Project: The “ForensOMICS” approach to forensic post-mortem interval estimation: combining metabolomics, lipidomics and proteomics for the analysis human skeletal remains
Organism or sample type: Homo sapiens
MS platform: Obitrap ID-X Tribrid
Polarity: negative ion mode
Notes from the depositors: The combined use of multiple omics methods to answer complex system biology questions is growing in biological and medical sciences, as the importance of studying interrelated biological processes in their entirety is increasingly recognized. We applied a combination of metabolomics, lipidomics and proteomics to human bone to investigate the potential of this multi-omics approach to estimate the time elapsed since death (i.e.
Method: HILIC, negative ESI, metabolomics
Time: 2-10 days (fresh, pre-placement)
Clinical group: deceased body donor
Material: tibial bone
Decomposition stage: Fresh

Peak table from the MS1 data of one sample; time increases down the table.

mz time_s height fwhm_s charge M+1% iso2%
641.461 161 2.9e5 6 1 41 10
667.476 163 2.6e5 9 1 46 -
797.575 166 1.9e5 8 1 48 12
639.445 167 3.8e5 6 1 40 -
772.322 167 1.8e5 6 1 38 -
568.360 168 7.7e6 6 1 30 7
636.347 168 6.4e5 6 1 36 8
465.302 168 5.2e5 5 1 33 -
704.334 168 3.1e5 6 1 36 8
665.461 168 3.1e5 8 1 42 -
823.591 168 2.8e5 6 1 45 -
403.286 168 2.1e5 10 - - -
355.156 169 1.7e6 6 1 23 -
658.397 170 5.4e5 10 1 47 24
659.471 170 3.6e5 6 1 40 -
811.591 171 1.5e6 6 1 53 15
379.267 171 5.7e5 9 1 27 -
616.350 171 4.0e5 10 1 43 -
544.311 171 2.8e5 9 1 32 12
481.329 171 2.4e5 9 - - -
827.585 171 2.1e5 8 1 49 21
701.477 171 2.0e5 12 - - -
569.335 171 1.8e5 10 - - -
480.308 171 1.3e6 6 1 23 5
367.242 171 8.2e5 8 1 24 38
727.497 171 2.7e5 9 - - -
685.487 172 9.2e5 8 1 46 10
613.521 172 3.6e5 5 1 36 14
675.458 172 2.6e5 8 1 63 43
563.502 172 2.6e5 5 1 33 -
683.471 172 2.5e5 10 1 49 -
378.916 172 2.0e5 237 - - -
853.600 172 1.9e5 8 1 47 21
837.606 172 1.3e6 6 1 54 17
653.461 172 1.1e6 7 1 41 13
699.464 172 1.8e5 9 - - -
381.172 173 1.1e6 6 1 26 -
702.478 173 3.6e5 7 1 43 14
809.575 173 3.6e5 9 1 53 -
728.497 173 1.8e5 11 1 36 -
835.590 174 3.5e5 11 1 49 -
711.502 174 3.2e5 13 1 46 -
700.464 174 1.8e5 10 - - -
679.476 174 6.8e5 9 1 42 14
370.294 176 1.8e5 5 1 17 -
655.157 179 3.8e5 5 1 52 38
527.393 182 2.5e5 6 1 38 6
464.312 185 3.3e5 6 1 29 -
554.380 186 2.8e5 6 1 27 -
827.495 200 1.9e5 4 1 53 15
704.493 202 1.0e6 7 1 43 18
677.473 202 6.2e5 6 1 51 40
383.187 203 4.1e6 5 1 28 3
687.502 203 1.7e6 6 1 46 11
367.242 203 8.9e5 7 1 19 38
525.377 203 8.7e5 5 1 38 7
379.267 203 5.4e5 7 1 23 -
567.533 203 5.2e5 3 1 43 -
615.536 203 4.7e5 5 1 50 17
394.261 203 4.3e5 8 1 23 18
544.311 203 3.2e5 5 1 30 9
701.477 203 3.0e5 8 - - -
481.328 203 2.6e5 7 1 33 41
729.511 203 2.4e5 7 - - -
384.933 203 2.2e5 11 - - -
381.193 203 2.1e5 5 1 23 -
479.372 203 5.8e6 5 1 33 6
515.349 203 2.5e6 6 1 31 31
542.368 203 1.6e6 7 1 34 6
711.502 203 4.6e5 12 1 49 -
685.486 203 3.9e5 8 1 41 -
702.478 203 3.0e5 9 - - -
715.524 203 2.8e5 9 - - -
508.347 203 2.5e5 22 - - -
433.294 203 2.3e5 11 1 26 -
419.351 203 2.1e5 6 1 24 -
839.621 203 2.1e5 8 1 52 -
452.921 203 1.9e5 13 - - -
675.458 204 1.9e5 8 - - -
703.489 205 9.4e5 8 - - -
727.497 205 2.5e5 12 - - -
713.518 206 2.2e6 8 1 48 -
730.509 206 1.1e6 8 1 46 12
728.495 206 2.8e5 11 - - -
849.606 206 2.2e5 22 - - -
639.354 207 3.8e5 7 1 50 -
827.495 207 3.9e5 5 1 53 16
729.175 211 4.0e5 6 1 68 52
403.262 211 1.8e5 5 1 35 -
833.611 211 3.0e5 25 1 49 -
381.227 214 2.9e5 5 1 23 -
427.232 214 4.1e6 6 1 31 6
417.203 215 7.4e5 6 1 27 35
791.565 217 2.5e5 18 1 49 -
793.580 218 3.6e5 14 1 45 -
961.600 221 4.3e5 6 1 67 19
817.580 221 2.4e5 16 1 52 -
819.596 221 3.8e5 15 1 59 -
951.572 221 1.8e5 6 1 57 46
821.610 225 2.7e5 24 1 48 -
667.476 225 2.0e5 13 - - -
469.258 235 2.0e5 5 1 24 56
749.554 249 2.0e5 22 - - -
803.194 253 3.7e5 6 1 77 61
751.569 254 3.3e5 21 1 47 11
1151.701 254 3.0e5 7 1 73 26
777.585 259 7.4e5 34 1 52 -
793.581 259 3.3e5 17 1 48 -
819.596 262 4.4e5 16 1 52 -
667.477 262 3.5e5 15 - - -
803.601 265 6.0e5 27 - - -
775.570 268 2.5e5 48 1 56 -
804.605 269 3.1e5 27 - - -
669.492 269 2.8e5 14 1 42 21
710.482 271 1.9e5 19 - - -
693.492 271 4.2e5 16 1 44 -
695.507 274 4.8e5 15 1 41 -
801.585 274 2.0e5 13 1 54 -
505.330 278 4.9e5 6 1 39 8
619.307 278 1.9e5 5 1 42 12
779.601 286 7.0e5 14 1 49 10
765.584 292 1.9e5 16 1 52 -
795.596 295 6.2e5 11 1 54 13
791.601 296 2.4e5 14 1 51 -
821.612 301 4.6e5 11 1 54 16
779.601 306 1.4e6 12 1 53 14
877.212 310 3.8e5 5 1 88 77
805.617 311 1.7e6 9 1 50 14
803.601 311 3.3e5 33 - - -
777.585 312 4.4e5 15 1 58 -
719.532 318 1.8e6 6 1 41 12
804.605 319 1.8e5 33 - - -
669.492 321 5.9e5 12 1 46 13
653.497 323 3.6e5 22 - - -
695.508 325 1.3e6 12 1 45 -
745.548 326 1.4e6 6 1 44 11
712.498 326 2.3e5 15 1 44 -
685.479 326 2.2e5 14 1 69 40
651.482 326 1.8e5 11 1 41 -
789.586 330 3.5e5 8 1 50 -
679.513 335 6.5e5 13 1 46 -
815.601 336 2.8e5 13 1 52 -
677.497 339 2.0e5 17 1 41 -
572.430 346 2.2e6 6 1 39 8
789.585 350 5.4e5 6 1 51 -
777.586 350 4.0e5 9 1 59 -
807.595 353 1.8e5 15 1 60 -
733.548 353 1.5e6 6 1 45 11
885.546 353 2.2e5 6 1 52 16
815.601 354 4.5e5 9 1 55 -
643.440 354 2.5e5 6 1 44 -
655.513 355 2.2e5 8 1 49 11
681.528 361 4.1e5 8 1 46 12
765.585 362 3.9e5 13 1 45 12
763.561 364 5.0e5 6 1 56 -
751.570 364 2.0e5 9 1 48 -
1023.729 365 2.8e5 29 1 64 -
1007.735 366 3.5e5 30 1 68 -
841.616 366 2.2e5 7 1 51 17
671.507 367 4.3e5 18 1 40 -
951.230 369 3.8e5 6 1 95 71
777.586 369 5.9e5 8 1 52 -
996.701 370 2.2e5 30 - - -
697.523 372 6.2e5 18 1 51 14
804.605 372 3.0e5 15 - - -
803.601 374 4.6e5 16 - - -
665.497 374 2.3e5 7 1 48 19
995.698 376 2.9e5 32 - - -
807.630 376 2.7e5 12 1 44 -
655.513 377 4.4e5 8 1 47 11
1021.714 378 3.2e5 27 1 63 -
691.513 379 3.4e5 6 1 39 -
779.601 381 4.8e5 9 1 51 -
693.528 381 1.9e5 9 1 48 14
681.528 382 1.3e6 8 1 48 12
1005.719 382 2.9e5 44 - - -
906.612 383 5.1e5 6 1 45 14
829.616 384 3.3e5 6 1 52 -
750.525 384 2.5e5 5 1 43 16
658.397 385 5.8e5 127 1 46 -
951.524 385 2.4e5 9 - - -
707.544 386 9.4e5 6 1 45 12
1173.756 386 2.1e5 5 1 72 -
805.521 386 1.8e5 7 1 44 40
747.563 387 3.1e7 6 1 45 12
815.550 387 3.0e6 7 1 47 12
883.537 387 6.9e5 7 1 50 16
687.538 387 5.5e5 6 1 40 11
737.535 387 4.6e5 6 1 42 40
799.527 387 3.1e5 6 1 41 16
877.520 387 4.0e5 7 1 50 11
833.611 387 2.8e5 9 1 56 -
945.507 387 2.1e5 8 1 41 -
791.601 388 7.4e5 9 1 52 -
719.544 388 2.1e5 9 1 53 -
653.497 388 2.0e5 7 1 48 -
1175.770 390 2.2e5 6 1 78 28
824.631 390 2.1e5 35 1 25 -
776.542 391 6.2e5 6 1 45 12
817.617 392 2.1e6 6 1 55 16
